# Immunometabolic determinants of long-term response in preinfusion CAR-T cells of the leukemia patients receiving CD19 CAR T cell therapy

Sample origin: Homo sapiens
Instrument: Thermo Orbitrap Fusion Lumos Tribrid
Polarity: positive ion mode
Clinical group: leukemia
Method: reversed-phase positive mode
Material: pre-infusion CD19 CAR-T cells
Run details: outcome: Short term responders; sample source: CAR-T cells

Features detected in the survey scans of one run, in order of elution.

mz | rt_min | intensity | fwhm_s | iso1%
175.9543 | 11.91 | 1.8e5 | 6 | -
202.0885 | 11.91 | 1.8e5 | 5 | -
920.8255 | 11.91 | 1.7e5 | 12 | -
888.8033 | 11.91 | 1.6e5 | 4 | -
946.8427 | 11.91 | 1.6e5 | 8 | -
894.8061 | 11.91 | 1.6e5 | 15 | -
793.5933 | 11.91 | 1.5e5 | 5 | -
744.5542 | 11.92 | 1.3e6 | 12 | 50
768.5520 | 11.92 | 9.7e5 | 10 | 53
178.2820 | 11.92 | 7.5e5 | 5 | -
774.5414 | 11.92 | 6.8e5 | 10 | -
858.5990 | 11.92 | 4.9e5 | 9 | 59
788.5197 | 11.92 | 4.9e5 | 8 | 47
545.2733 | 11.92 | 3.4e5 | 6 | -
852.7939 | 11.92 | 3.4e5 | 9 | -
742.5371 | 11.92 | 2.7e5 | 11 | -
771.5722 | 11.92 | 2.7e5 | 13 | -
860.6665 | 11.92 | 2.6e5 | 3 | -
776.6084 | 11.92 | 2.5e5 | 12 | -
537.3184 | 11.92 | 2.3e5 | 4 | -
814.5347 | 11.92 | 2.2e5 | 7 | -
818.5675 | 11.92 | 2.0e5 | 5 | -
938.8383 | 11.92 | 1.9e5 | 15 | -
705.5262 | 11.92 | 1.9e5 | 10 | -
759.6378 | 11.93 | 9.4e5 | 10 | -
536.1657 | 11.93 | 9.0e5 | 24 | 51
487.3608 | 11.93 | 4.4e5 | 6 | -
581.3443 | 11.93 | 2.7e5 | 5 | -
880.6972 | 11.93 | 2.5e5 | 6 | -
311.9292 | 11.93 | 2.2e5 | 7 | -
811.6689 | 11.94 | 9.6e5 | 9 | 63
785.6535 | 11.94 | 9.1e5 | 11 | 38
526.4317 | 11.94 | 9.0e5 | 5 | 28
482.4053 | 11.94 | 8.7e5 | 5 | -
790.5370 | 11.94 | 7.4e5 | 8 | 47
787.6684 | 11.94 | 7.3e5 | 9 | 34
124.0523 | 11.94 | 7.1e5 | 31 | -
801.6844 | 11.94 | 7.1e5 | 9 | -
701.5598 | 11.94 | 6.9e5 | 10 | 44
767.5405 | 11.94 | 6.3e5 | 10 | -
